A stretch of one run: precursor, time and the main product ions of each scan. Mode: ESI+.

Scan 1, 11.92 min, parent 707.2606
437.2234 / 143 | 455.3092 / 133 | 495.3538 / 132 | 510.3456 / 136 | 539.3504 / 127 | 585.7623 / 126 | 600.4224 / 126 | 606.9382 / 156 | 705.4963 / 132 | 707.2623 / 999

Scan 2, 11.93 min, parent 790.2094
172.1133 / 178 | 460.3276 / 149 | 511.3664 / 138 | 540.3784 / 173 | 554.4062 / 136 | 744.8827 / 861 | 745.2115 / 999 | 745.5513 / 924 | 745.8865 / 447 | 788.2375 / 134

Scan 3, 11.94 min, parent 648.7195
381.2455 / 75 | 409.2993 / 66 | 419.2818 / 66 | 467.3367 / 76 | 467.8317 / 94 | 490.3429 / 95 | 577.4003 / 90 | 584.4019 / 75 | 636.4801 / 71 | 648.7192 / 999

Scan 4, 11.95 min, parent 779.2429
186.1371 / 45 | 375.2597 / 57 | 402.7721 / 46 | 496.3467 / 87 | 723.5319 / 49 | 735.7513 / 47 | 759.5651 / 71 | 762.5324 / 46 | 768.9689 / 45 | 779.2418 / 999

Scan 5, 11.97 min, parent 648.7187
163.0087 / 90 | 265.0782 / 93 | 328.2410 / 75 | 373.2552 / 96 | 433.2914 / 83 | 438.3082 / 77 | 519.3606 / 72 | 525.8893 / 76 | 547.4033 / 88 | 648.7181 / 999

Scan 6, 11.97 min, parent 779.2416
380.7674 / 45 | 389.2801 / 47 | 409.2892 / 46 | 431.3147 / 54 | 447.3123 / 41 | 467.3316 / 63 | 583.4130 / 47 | 606.4437 / 53 | 777.0493 / 47 | 779.2463 / 999

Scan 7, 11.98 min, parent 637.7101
139.0786 / 126 | 163.0054 / 132 | 175.0513 / 122 | 223.8218 / 126 | 438.3076 / 143 | 496.8416 / 126 | 497.8391 / 121 | 603.8028 / 122 | 605.4502 / 121 | 637.7117 / 999

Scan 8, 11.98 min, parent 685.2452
151.0945 / 162 | 403.2746 / 174 | 417.8010 / 211 | 418.7199 / 170 | 419.2733 / 168 | 497.3558 / 162 | 553.4026 / 207 | 606.4437 / 162 | 681.4939 / 174 | 685.2412 / 999

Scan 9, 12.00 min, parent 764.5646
157.1057 / 78 | 380.2661 / 62 | 409.2866 / 84 | 496.8604 / 66 | 554.4001 / 88 | 744.8888 / 145 | 745.2102 / 156 | 745.5494 / 184 | 745.8816 / 61 | 764.5640 / 999

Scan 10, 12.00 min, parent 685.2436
343.2498 / 185 | 424.2946 / 160 | 468.3228 / 142 | 504.3555 / 222 | 584.4075 / 145 | 619.0207 / 128 | 670.7380 / 142 | 681.4898 / 148 | 683.3074 / 145 | 685.2464 / 999

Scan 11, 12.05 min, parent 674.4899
87.0509 / 173 | 157.1307 / 201 | 327.2470 / 170 | 343.7505 / 184 | 451.3258 / 186 | 453.3172 / 262 | 480.1536 / 201 | 540.8978 / 173 | 562.3989 / 177 | 674.4863 / 999

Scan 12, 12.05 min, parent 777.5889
291.2286 / 744 | 380.2597 / 699 | 402.2886 / 705 | 431.8009 / 790 | 489.3476 / 999 | 489.8504 / 712 | 491.3530 / 751 | 496.3517 / 705 | 509.8738 / 771 | 554.9043 / 712

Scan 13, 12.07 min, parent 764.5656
380.2631 / 37 | 409.7806 / 31 | 438.3101 / 30 | 438.8084 / 35 | 447.3209 / 32 | 467.3313 / 63 | 496.3564 / 42 | 744.8739 / 30 | 745.8915 / 29 | 764.5657 / 999

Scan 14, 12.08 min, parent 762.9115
117.0955 / 557 | 380.2609 / 488 | 409.2908 / 842 | 438.3107 / 999 | 467.3271 / 946 | 467.8349 / 448 | 496.3564 / 760 | 496.8546 / 456 | 563.4090 / 490 | 679.4897 / 517

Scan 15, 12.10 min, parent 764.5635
186.1319 / 35 | 342.2365 / 25 | 389.2730 / 36 | 438.3091 / 45 | 447.3192 / 30 | 467.3345 / 47 | 467.8292 / 36 | 525.3778 / 42 | 554.3939 / 28 | 764.5640 / 999

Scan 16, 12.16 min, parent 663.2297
133.0930 / 235 | 221.0137 / 230 | 255.0670 / 200 | 329.2622 / 230 | 337.2269 / 188 | 395.2792 / 205 | 490.8238 / 190 | 516.8688 / 176 | 621.4431 / 179 | 663.2291 / 999

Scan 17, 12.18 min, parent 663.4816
163.0135 / 186 | 243.8320 / 174 | 255.0717 / 205 | 265.0066 / 174 | 319.1833 / 252 | 401.2620 / 161 | 474.0912 / 178 | 496.3739 / 207 | 540.3658 / 203 | 663.4807 / 999

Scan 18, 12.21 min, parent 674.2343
367.2252 / 104 | 380.7627 / 87 | 425.3010 / 80 | 504.3694 / 71 | 554.9066 / 92 | 582.9335 / 75 | 583.9182 / 69 | 657.4658 / 79 | 664.4694 / 76 | 674.2348 / 999

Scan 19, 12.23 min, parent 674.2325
300.6883 / 75 | 372.2390 / 73 | 389.2713 / 82 | 409.7882 / 77 | 489.3500 / 81 | 496.3517 / 86 | 525.3877 / 78 | 554.3801 / 91 | 577.4244 / 103 | 674.2313 / 999

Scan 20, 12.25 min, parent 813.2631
438.3036 / 87 | 729.0351 / 102 | 763.7706 / 92 | 764.2263 / 381 | 764.5578 / 465 | 764.8926 / 181 | 765.2318 / 329 | 765.5571 / 240 | 765.6003 / 168 | 813.2606 / 999

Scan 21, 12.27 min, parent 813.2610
90.9815 / 123 | 157.1197 / 122 | 179.1266 / 108 | 496.3414 / 161 | 540.3964 / 174 | 764.2242 / 406 | 764.5537 / 310 | 764.8942 / 396 | 765.2249 / 250 | 813.2571 / 999

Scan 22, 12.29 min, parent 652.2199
208.0019 / 110 | 232.1135 / 111 | 333.2007 / 116 | 409.3004 / 140 | 422.3005 / 111 | 439.3094 / 121 | 482.8380 / 111 | 512.1808 / 124 | 562.4052 / 110 | 652.2222 / 999

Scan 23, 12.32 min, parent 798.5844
101.1030 / 79 | 158.9691 / 104 | 233.1896 / 116 | 237.1761 / 97 | 254.2520 / 79 | 459.3156 / 97 | 605.4170 / 88 | 640.4631 / 105 | 795.5936 / 91 | 798.5834 / 999

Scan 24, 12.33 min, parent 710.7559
89.0613 / 181 | 178.9138 / 172 | 445.2950 / 209 | 526.3822 / 243 | 563.3827 / 179 | 663.2368 / 183 | 674.2230 / 403 | 696.4503 / 215 | 700.9907 / 291 | 710.7582 / 999

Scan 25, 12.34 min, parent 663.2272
117.0982 / 95 | 393.1779 / 81 | 436.3182 / 75 | 468.8184 / 96 | 519.3540 / 77 | 547.3926 / 91 | 575.4078 / 123 | 606.9645 / 75 | 656.6201 / 75 | 663.2253 / 999

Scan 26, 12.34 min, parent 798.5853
228.8273 / 115 | 244.1728 / 118 | 342.2306 / 118 | 435.2848 / 147 | 438.3090 / 117 | 496.3506 / 170 | 663.7252 / 122 | 692.4948 / 155 | 779.2748 / 125 | 798.5858 / 999

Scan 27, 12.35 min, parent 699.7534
90.9893 / 162 | 158.9715 / 185 | 163.0043 / 206 | 366.7518 / 155 | 379.2657 / 162 | 508.6783 / 155 | 511.3688 / 157 | 569.9063 / 228 | 696.8301 / 206 | 699.7514 / 999

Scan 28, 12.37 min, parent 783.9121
389.2703 / 180 | 438.8200 / 135 | 496.8518 / 250 | 525.3731 / 164 | 554.8954 / 185 | 738.5410 / 153 | 764.2289 / 266 | 764.5640 / 219 | 764.8975 / 284 | 783.9136 / 999

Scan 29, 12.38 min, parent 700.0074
221.0173 / 225 | 226.9591 / 268 | 253.8478 / 166 | 333.8883 / 170 | 421.2897 / 279 | 424.2929 / 249 | 490.3508 / 164 | 555.3946 / 200 | 681.0112 / 234 | 700.0051 / 999

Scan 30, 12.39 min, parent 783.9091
380.2604 / 88 | 380.7640 / 90 | 496.3489 / 109 | 496.8555 / 121 | 554.3931 / 150 | 764.2315 / 226 | 764.5684 / 121 | 764.8852 / 90 | 779.9465 / 105 | 783.9120 / 999

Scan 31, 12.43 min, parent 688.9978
88.9602 / 339 | 251.3067 / 339 | 357.0897 / 335 | 416.9456 / 357 | 453.3039 / 646 | 455.3023 / 353 | 541.3760 / 390 | 613.8994 / 362 | 674.2863 / 371 | 688.9957 / 999

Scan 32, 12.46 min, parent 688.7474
186.1335 / 161 | 300.1003 / 173 | 361.2268 / 182 | 438.3095 / 251 | 455.3238 / 165 | 470.0163 / 169 | 519.8677 / 284 | 622.9767 / 163 | 673.6055 / 192 | 688.7462 / 999

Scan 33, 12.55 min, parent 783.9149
215.1540 / 25 | 313.2122 / 30 | 409.2861 / 26 | 438.3098 / 28 | 438.8113 / 35 | 495.3460 / 28 | 525.3812 / 39 | 525.8832 / 46 | 554.9043 / 30 | 783.9150 / 999

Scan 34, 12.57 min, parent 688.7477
262.8686 / 155 | 278.1864 / 159 | 343.2310 / 181 | 461.3481 / 144 | 490.3365 / 155 | 504.8450 / 159 | 525.4421 / 144 | 664.4693 / 153 | 684.2689 / 147 | 688.7509 / 999

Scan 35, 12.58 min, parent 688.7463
411.9609 / 97 | 421.2732 / 88 | 460.3157 / 94 | 463.1125 / 86 | 567.4111 / 87 | 669.2181 / 93 | 685.2612 / 88 | 685.5025 / 92 | 686.4807 / 102 | 688.7458 / 999

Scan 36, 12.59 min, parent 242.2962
100.1169 / 281 | 130.1715 / 132 | 142.1662 / 999 | 143.1687 / 228 | 175.0393 / 128 | 184.2167 / 142 | 185.2237 / 183 | 186.2287 / 162 | 200.0801 / 144 | 242.2956 / 468

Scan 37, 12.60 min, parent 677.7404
371.2706 / 134 | 402.2896 / 153 | 427.1764 / 134 | 519.3705 / 132 | 562.4120 / 143 | 577.9147 / 171 | 612.9460 / 159 | 674.2367 / 153 | 674.7685 / 138 | 677.7383 / 999

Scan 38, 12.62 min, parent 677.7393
243.8531 / 111 | 377.2339 / 113 | 387.2562 / 141 | 403.2617 / 144 | 409.3116 / 119 | 427.1711 / 134 | 438.8304 / 115 | 476.3331 / 137 | 551.4052 / 113 | 677.7418 / 999

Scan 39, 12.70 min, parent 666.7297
90.9817 / 267 | 158.9724 / 280 | 244.1759 / 223 | 294.9464 / 229 | 424.2945 / 349 | 460.3092 / 272 | 569.8906 / 199 | 601.1160 / 201 | 632.1555 / 226 | 666.7380 / 999

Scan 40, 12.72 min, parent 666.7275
90.9826 / 159 | 226.9607 / 179 | 255.0683 / 155 | 439.2934 / 142 | 445.2945 / 129 | 454.6522 / 135 | 497.8702 / 124 | 503.3458 / 116 | 634.2791 / 118 | 666.7275 / 999

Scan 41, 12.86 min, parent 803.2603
175.1432 / 126 | 233.1853 / 127 | 409.2887 / 185 | 467.3432 / 124 | 468.3238 / 116 | 525.9000 / 134 | 554.4147 / 131 | 764.8731 / 121 | 798.8977 / 126 | 803.2617 / 999

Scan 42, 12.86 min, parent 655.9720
105.0000 / 179 | 278.8486 / 225 | 328.2443 / 189 | 379.7534 / 202 | 409.2887 / 240 | 424.7926 / 207 | 466.8192 / 197 | 511.8529 / 192 | 620.4501 / 181 | 655.9756 / 999

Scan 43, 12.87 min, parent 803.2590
90.9816 / 117 | 158.9735 / 112 | 175.1370 / 98 | 187.1300 / 110 | 244.1693 / 108 | 505.3609 / 100 | 603.9528 / 109 | 750.5356 / 99 | 795.5695 / 133 | 803.2561 / 999

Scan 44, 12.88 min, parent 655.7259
203.0996 / 148 | 221.0117 / 177 | 331.1282 / 154 | 409.7873 / 152 | 447.3096 / 183 | 460.3129 / 249 | 518.3815 / 148 | 547.3839 / 150 | 576.4029 / 261 | 655.7228 / 999

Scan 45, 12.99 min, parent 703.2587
134.0256 / 139 | 186.1339 / 139 | 329.2628 / 267 | 438.8434 / 145 | 451.3164 / 141 | 483.9937 / 163 | 641.9630 / 190 | 678.9734 / 152 | 700.4913 / 170 | 703.2584 / 999

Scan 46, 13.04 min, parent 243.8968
98.9739 / 140 | 100.1153 / 241 | 115.9682 / 124 | 128.1489 / 131 | 142.1660 / 999 | 143.1695 / 238 | 143.9806 / 122 | 186.2290 / 218 | 192.8878 / 135 | 242.2961 / 475

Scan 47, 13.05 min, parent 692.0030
193.9578 / 558 | 221.0145 / 587 | 354.9972 / 999 | 363.9149 / 566 | 380.2639 / 874 | 418.2790 / 587 | 546.4261 / 595 | 583.4261 / 668 | 598.9252 / 617 | 688.7360 / 573

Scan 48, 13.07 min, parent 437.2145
158.9696 / 137 | 163.0038 / 177 | 232.1043 / 139 | 303.0645 / 142 | 322.1572 / 146 | 327.2422 / 142 | 393.1424 / 139 | 422.1705 / 162 | 435.3491 / 175 | 437.2169 / 999

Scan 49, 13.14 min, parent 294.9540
90.9823 / 128 | 98.9699 / 111 | 112.0910 / 128 | 112.9683 / 127 | 115.9702 / 999 | 117.9660 / 849 | 119.9607 / 227 | 158.9716 / 218 | 226.9635 / 112 | 248.0119 / 112

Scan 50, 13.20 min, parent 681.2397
206.9968 / 138 | 343.2365 / 287 | 345.2579 / 136 | 373.2534 / 188 | 438.2965 / 151 | 518.3634 / 188 | 645.2325 / 155 | 647.9066 / 180 | 679.5048 / 138 | 681.2397 / 999

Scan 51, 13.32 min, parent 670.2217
158.9661 / 209 | 226.9640 / 151 | 301.0857 / 149 | 308.1988 / 149 | 451.3130 / 153 | 470.0654 / 146 | 562.3783 / 153 | 634.9724 / 189 | 667.4208 / 315 | 670.2218 / 999

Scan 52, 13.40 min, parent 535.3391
135.0085 / 166 | 181.0029 / 146 | 229.8898 / 132 | 231.0592 / 191 | 233.0110 / 155 | 294.9589 / 132 | 341.1242 / 143 | 351.7882 / 134 | 399.0705 / 132 | 535.3389 / 999

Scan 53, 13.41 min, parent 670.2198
117.1015 / 120 | 344.9648 / 118 | 391.1400 / 122 | 453.3160 / 129 | 498.6523 / 132 | 535.0621 / 145 | 554.8826 / 120 | 667.4205 / 271 | 668.4235 / 174 | 670.2195 / 999

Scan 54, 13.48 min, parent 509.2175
105.0750 / 130 | 173.0215 / 133 | 256.2711 / 141 | 325.2163 / 180 | 327.2357 / 999 | 343.2304 / 148 | 354.9883 / 126 | 373.2466 / 191 | 507.2860 / 159 | 507.3383 / 151

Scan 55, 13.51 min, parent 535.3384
128.0151 / 113 | 155.0350 / 116 | 158.9706 / 186 | 163.0029 / 279 | 178.0070 / 145 | 178.9923 / 111 | 185.0456 / 113 | 255.1792 / 130 | 329.1411 / 128 | 535.3386 / 999

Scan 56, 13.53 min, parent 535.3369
55.0424 / 124 | 140.9585 / 119 | 213.0197 / 117 | 241.9442 / 121 | 262.8962 / 119 | 283.1003 / 124 | 341.3670 / 121 | 368.2145 / 114 | 409.1951 / 167 | 535.3389 / 999

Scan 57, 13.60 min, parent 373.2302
101.0740 / 215 | 186.9981 / 193 | 233.0749 / 180 | 269.1309 / 169 | 326.2351 / 185 | 327.1837 / 248 | 327.2263 / 999 | 328.2336 / 294 | 371.1739 / 193 | 371.2101 / 425

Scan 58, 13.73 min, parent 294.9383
102.9333 / 99 | 115.9632 / 999 | 117.9590 / 494 | 119.9544 / 166 | 120.9525 / 101 | 133.9727 / 413 | 145.9717 / 90 | 211.9449 / 114 | 247.9670 / 107 | 253.0967 / 95

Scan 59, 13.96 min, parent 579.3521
90.9793 / 118 | 132.9900 / 93 | 169.0864 / 99 | 174.9948 / 99 | 178.9032 / 105 | 184.8892 / 93 | 211.0714 / 101 | 267.0586 / 99 | 328.2325 / 99 | 579.3495 / 999

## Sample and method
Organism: Mus musculus
Acquired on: maXis
This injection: material: feces; method: C18 reverse phase, positive ESI LC-MS/MS; treatment: 2FL in drinking water; time: day of treatment: d1; treatment stage: Treatment
Tags: Metabolomics
